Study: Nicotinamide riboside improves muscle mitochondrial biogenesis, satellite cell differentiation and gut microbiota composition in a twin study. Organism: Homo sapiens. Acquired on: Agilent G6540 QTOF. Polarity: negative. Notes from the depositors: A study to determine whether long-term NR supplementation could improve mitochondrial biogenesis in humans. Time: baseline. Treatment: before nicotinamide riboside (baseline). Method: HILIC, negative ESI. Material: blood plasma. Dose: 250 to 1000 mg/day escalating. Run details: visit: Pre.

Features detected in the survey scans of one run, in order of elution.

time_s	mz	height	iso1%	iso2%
21	236.980	9.6e2	-	-
21	729.005	9.3e2	-	-
21	905.014	8.3e2	-	-
23	705.002	1.2e3	-	-
23	650.993	9.9e2	-	-
23	765.003	8.7e2	-	-
23	290.988	8.5e2	-	-
24	1141.226	1.2e3	-	-
25	1433.317	1.2e3	-	-
26	344.987	1.2e3	-	-
26	767.013	1.1e3	-	-
27	685.002	1.3e3	-	-
27	288.994	1.2e3	-	-
27	849.007	1.0e3	-	-
27	901.011	9.3e2	-	-
27	442.997	1.3e3	-	-
27	727.004	1.3e3	-	-
27	620.996	1.2e3	-	-
27	328.996	1.1e3	-	-
27	741.003	1.1e3	-	-
27	763.005	1.1e3	-	-
27	809.006	1.1e3	-	-
27	905.006	1.0e3	-	-
27	947.004	9.3e2	-	-
28	793.004	1.3e3	-	-
28	755.003	1.2e3	-	-
28	795.003	1.2e3	-	-
28	725.002	1.2e3	-	-
28	208.984	1.2e3	-	-
28	883.008	1.1e3	-	-
28	829.008	1.1e3	-	-
28	813.001	1.1e3	-	-
28	209.003	1.1e3	-	-
28	266.993	1.1e3	-	-
28	224.995	1.1e3	-	-
28	843.006	1.0e3	-	-
28	921.008	1.0e3	-	-
28	875.007	9.8e2	-	-
28	917.004	9.6e2	-	-
28	1013.016	9.6e2	-	-
28	879.009	9.5e2	-	-
28	955.020	9.5e2	-	-
28	997.011	9.2e2	-	-
28	915.008	8.6e2	-	-
28	1045.006	8.3e2	-	-
29	819.008	1.3e3	-	-
29	731.001	1.3e3	-	-
29	274.992	1.2e3	-	-
29	773.004	1.2e3	-	-
29	717.003	1.2e3	-	-
29	831.010	1.2e3	-	-
29	671.001	1.2e3	-	-
29	767.002	1.2e3	-	-
29	739.000	1.1e3	-	-
29	257.002	1.1e3	-	-
29	891.006	1.1e3	-	-
29	821.009	1.1e3	-	-
29	877.003	1.1e3	-	-
29	909.012	1.1e3	-	-
29	893.009	1.0e3	-	-
29	859.014	9.8e2	-	-
29	857.008	9.7e2	-	-
29	953.010	9.7e2	-	-
29	949.015	9.5e2	-	-
29	206.989	9.5e2	-	-
29	913.005	9.4e2	-	-
29	925.011	9.4e2	-	-
29	897.005	9.3e2	-	-
29	894.992	9.3e2	-	-
29	955.006	9.0e2	-	-
29	837.007	1.3e3	-	-
29	704.999	1.3e3	-	-
29	250.995	1.2e3	-	-
29	771.004	1.2e3	-	-
29	192.990	1.2e3	-	-
29	733.006	1.2e3	-	-
29	791.003	1.1e3	-	-
29	865.000	1.1e3	-	-
29	847.005	1.1e3	-	-
29	835.003	1.0e3	-	-
29	887.013	9.9e2	-	-
29	929.008	8.4e2	-	-
30	370.995	1.3e3	-	-
30	825.006	1.2e3	-	-
30	801.007	1.2e3	-	-
30	410.998	1.1e3	-	-
30	889.012	1.1e3	-	-
30	869.009	1.0e3	-	-
30	845.000	9.3e2	-	-
30	246.982	8.6e2	-	-
30	1035.013	8.1e2	-	-
30	863.006	1.0e3	-	-
30	865.005	1.0e3	-	-
31	669.003	1.3e3	-	-
31	728.999	1.2e3	-	-
31	907.007	9.7e2	-	-
31	238.996	8.8e2	-	-
32	911.008	1.0e3	-	-
32	881.007	9.8e2	-	-
32	867.006	9.5e2	-	-
32	939.009	9.5e2	-	-
32	925.000	9.3e2	-	-
32	278.988	8.1e2	-	-
32	362.999	1.2e3	-	-
32	1015.011	1.0e3	-	-
33	212.995	1.0e3	-	-
33	828.995	1.0e3	-	-
33	813.009	9.7e2	-	-
33	899.005	8.9e2	-	-
34	286.989	1.1e3	-	-
34	272.993	9.5e2	-	-
34	951.008	9.0e2	-	-
34	1021.007	8.2e2	-	-
34	815.007	8.2e2	-	-
34	833.000	8.1e2	-	-
34	396.998	1.3e3	-	-
34	853.009	1.2e3	-	-
34	392.994	1.2e3	-	-
35	266.990	1.1e3	-	-
35	248.997	8.6e2	-	-
35	771.003	9.8e2	-	-
35	793.000	8.6e2	-	-
36	723.000	9.1e2	-	-
37	839.007	1.1e3	-	-
37	652.993	1.0e3	-	-
38	392.988	1.0e3	-	-
38	897.007	8.3e2	-	-
38	639.004	1.0e3	-	-
38	618.998	9.9e2	-	-
38	783.007	9.9e2	-	-
38	833.011	8.3e2	-	-
39	487.001	1.3e3	-	-
39	494.994	1.2e3	-	-
39	827.005	1.2e3	-	-
39	620.993	1.1e3	-	-
39	805.006	1.1e3	-	-
39	342.989	1.1e3	-	-
39	364.991	1.0e3	-	-
40	380.998	1.2e3	-	-
40	310.994	1.1e3	-	-
40	316.992	1.1e3	-	-
40	791.011	1.0e3	-	-
40	627.008	9.9e2	-	-
40	208.985	9.4e2	-	-
40	415.002	1.2e3	-	-
40	396.997	1.2e3	-	-
40	645.002	1.2e3	-	-
40	280.985	1.2e3	-	-
40	693.005	1.0e3	-	-
40	168.990	1.0e3	-	-
40	603.006	9.9e2	-	-
40	883.016	8.2e2	-	-
41	454.996	1.1e3	-	-
41	851.006	1.1e3	-	-
41	242.989	9.8e2	-	-
41	252.992	9.3e2	-	-
41	552.997	1.3e3	-	-
41	539.001	1.2e3	-	-
41	330.993	1.1e3	-	-
41	759.009	1.1e3	-	-
41	442.994	1.1e3	-	-
41	651.003	1.1e3	-	-
41	288.995	1.0e3	-	-
41	626.999	9.3e2	-	-
41	733.016	9.2e2	-	-
41	835.009	9.1e2	-	-
42	398.998	1.3e3	-	-
42	653.002	1.2e3	-	-
42	620.998	1.2e3	-	-
42	589.004	1.1e3	-	-
42	212.995	1.1e3	-	-
42	492.997	1.0e3	-	-
42	212.979	9.4e2	-	-
42	799.006	8.4e2	-	-
42	757.012	8.1e2	-	-
43	481.002	1.3e3	-	-
43	713.003	1.3e3	-	-
43	614.999	1.2e3	-	-
43	635.002	1.2e3	-	-
43	648.995	1.1e3	-	-
43	729.001	9.9e2	-	-
43	885.015	8.7e2	-	-
43	909.005	8.6e2	-	-
43	637.006	1.2e3	-	-
43	513.000	1.2e3	-	-
43	764.522	1.1e3	-	-
43	737.008	1.1e3	-	-
43	769.003	9.7e2	-	-
43	1021.016	8.9e2	-	-
44	494.995	9.9e2	-	-
44	877.005	9.2e2	-	-
44	272.999	8.6e2	-	-
44	873.011	8.4e2	-	-
45	180.878	1.2e3	-	-
45	870.548	1.2e3	-	-
45	793.008	1.1e3	-	-
45	765.010	9.8e2	-	-
45	794.537	8.8e2	-	-
45	429.000	1.2e3	-	-
45	342.994	9.1e2	-	-
46	811.003	8.8e2	-	-
46	837.006	1.1e3	-	-
46	236.981	1.0e3	-	-
46	330.993	9.9e2	-	-
46	360.995	9.5e2	-	-
46	673.000	9.3e2	-	-
47	480.996	1.3e3	-	-
47	256.990	1.2e3	-	-
47	246.999	1.0e3	-	-
47	600.996	9.4e2	-	-
48	272.997	9.6e2	-	-
48	742.997	8.7e2	-	-
48	511.008	8.7e2	-	-
48	436.999	1.2e3	-	-
48	628.997	9.5e2	-	-
48	510.999	9.4e2	-	-
48	891.012	9.3e2	-	-
48	739.011	8.2e2	-	-
49	859.008	8.7e2	-	-
49	342.988	1.1e3	-	-
49	804.996	9.4e2	-	-
50	505.002	1.1e3	-	-
50	444.993	1.0e3	-	-
50	677.006	1.0e3	-	-
50	494.999	9.0e2	-	-
50	461.001	8.9e2	-	-
50	841.006	8.3e2	-	-
50	773.001	8.1e2	-	-
51	428.996	1.2e3	-	-
51	632.997	1.1e3	-	-
51	815.006	9.2e2	-	-
52	855.658	1.3e3	-	-
52	288.997	8.4e2	-	-
52	774.993	8.8e2	-	-
52	714.999	8.6e2	-	-
52	1033.993	8.6e2	-	-
52	783.012	8.4e2	-	-
54	322.994	1.0e3	-	-
54	619.000	9.6e2	-	-
54	839.010	8.1e2	-	-
54	436.991	1.1e3	-	-
54	256.986	9.5e2	-	-
54	238.996	8.9e2	-	-
54	785.008	8.2e2	-	-
55	853.002	9.4e2	-	-
55	827.012	8.3e2	-	-
56	727.006	1.0e3	-	-
56	344.990	9.7e2	-	-
56	759.001	9.2e2	-	-
56	634.994	9.1e2	-	-
56	845.010	8.8e2	-	-
56	639.004	8.6e2	-	-
56	364.999	8.6e2	-	-
56	783.003	8.2e2	-	-
56	304.993	1.1e3	-	-
56	370.991	9.6e2	-	-
57	448.993	1.3e3	-	-
57	398.993	1.1e3	-	-
57	520.997	1.1e3	-	-
57	473.005	1.1e3	-	-
57	719.005	1.1e3	-	-
57	414.999	1.1e3	-	-
57	843.014	8.8e2	-	-
58	465.003	1.2e3	-	-
58	288.997	9.5e2	-	-
58	609.012	9.3e2	-	-
59	332.995	1.2e3	-	-
59	731.004	1.0e3	-	-
59	500.991	9.8e2	-	-
59	503.002	8.8e2	-	-
60	737.529	1.2e3	-	-
60	765.002	1.1e3	-	-
60	310.997	8.4e2	-	-
61	496.993	1.3e3	-	-
61	428.996	1.2e3	-	-
61	528.995	1.1e3	-	-
61	693.008	1.1e3	-	-
61	624.997	1.1e3	-	-
61	701.004	1.0e3	-	-
61	588.998	9.8e2	-	-
61	266.991	9.8e2	-	-
61	753.005	9.5e2	-	-
61	224.998	9.3e2	-	-
61	881.009	8.6e2	-	-
61	971.015	8.6e2	-	-
62	592.998	1.3e3	-	-
62	679.001	1.3e3	-	-
62	579.004	1.3e3	-	-
62	460.998	1.2e3	-	-
62	436.998	1.2e3	-	-
62	320.995	1.2e3	-	-
62	638.994	1.2e3	-	-
62	775.004	1.2e3	-	-
62	803.008	1.2e3	-	-
62	629.001	1.2e3	53	-
62	703.001	1.2e3	-	-
62	687.003	1.2e3	-	-
62	743.004	1.2e3	-	-
62	715.005	1.1e3	-	-
62	635.001	1.1e3	-	-
62	831.004	1.1e3	-	-
62	312.991	1.1e3	-	-
62	769.008	1.1e3	-	-
62	729.003	1.1e3	-	-
62	717.517	1.1e3	-	-
62	298.996	1.0e3	-	-
62	897.011	1.0e3	-	-
62	767.004	1.0e3	-	-
62	600.993	1.0e3	-	-
62	330.993	9.9e2	-	-
62	671.003	9.8e2	-	-
62	875.007	9.7e2	-	-
62	155.874	9.7e2	-	-
62	652.997	9.6e2	-	-
62	773.004	9.5e2	-	-
62	733.549	9.4e2	-	-
62	238.996	9.3e2	-	-
62	204.993	9.2e2	-	-
62	835.004	9.1e2	-	-
62	781.004	9.0e2	-	-
62	777.007	9.0e2	-	-
62	222.999	8.9e2	-	-
62	827.009	8.8e2	-	-
62	905.008	8.8e2	-	-
62	889.001	8.7e2	-	-
62	931.001	8.5e2	-	-
62	983.000	1.3e3	-	-
62	274.993	1.3e3	-	-
62	370.998	1.3e3	-	-
62	696.999	1.3e3	-	-
62	446.997	1.3e3	-	-
62	380.993	1.3e3	-	-
62	364.993	1.3e3	-	-
62	665.002	1.3e3	-	-
62	557.001	1.3e3	-	-
62	639.003	1.3e3	-	-
62	615.000	1.2e3	-	-
62	695.002	1.2e3	-	-
62	584.997	1.2e3	-	-
62	544.998	1.2e3	-	-
62	412.998	1.2e3	-	-
62	648.999	1.2e3	-	-
62	424.994	1.2e3	-	-
62	292.988	1.2e3	-	-
62	749.002	1.2e3	-	-
62	633.001	1.2e3	-	-
62	713.003	1.1e3	-	-
62	739.003	1.1e3	-	-
62	591.000	1.1e3	-	-
62	755.003	1.1e3	-	-
62	536.998	1.1e3	-	-
62	1033.990	1.1e3	-	-
62	817.002	1.1e3	-	-
62	895.003	1.1e3	-	-
62	657.002	1.1e3	-	-
62	761.005	1.1e3	-	-
62	627.005	1.1e3	-	-
62	621.000	1.1e3	-	-
62	676.999	1.1e3	-	-
62	745.001	1.1e3	-	-
62	246.996	1.0e3	-	-
62	157.872	9.8e2	-	-
62	733.009	9.8e2	-	-
62	651.002	9.8e2	-	-
62	681.000	9.8e2	-	-
62	855.004	9.5e2	-	-
62	606.991	9.3e2	-	-
62	829.005	9.3e2	-	-
62	281.003	9.2e2	-	-
62	857.008	9.1e2	-	-
62	869.007	9.1e2	-	-
62	877.018	9.0e2	-	-
62	134.865	9.0e2	-	-
62	278.991	9.0e2	-	-
62	951.004	8.8e2	-	-
62	883.010	8.6e2	-	-
62	209.004	8.6e2	-	-
63	523.003	1.3e3	-	-
63	595.001	1.3e3	-	-
63	252.988	1.3e3	-	-
63	675.006	1.3e3	-	-
63	709.005	1.2e3	-	-
63	560.998	1.2e3	-	-
63	478.996	1.2e3	-	-
63	699.001	1.2e3	-	-
63	705.001	1.2e3	-	-
63	578.997	1.1e3	-	-
63	685.004	1.1e3	-	-
63	664.998	1.1e3	-	-
63	707.008	1.0e3	-	-
63	236.992	9.8e2	-	-
63	843.005	9.6e2	-	-
63	283.001	9.3e2	-	-
63	234.999	9.3e2	-	-
63	735.006	9.2e2	-	-
63	168.991	9.2e2	-	-
63	793.001	9.2e2	-	-
63	807.009	9.0e2	-	-
63	716.995	8.7e2	-	-
63	961.009	8.5e2	-	-
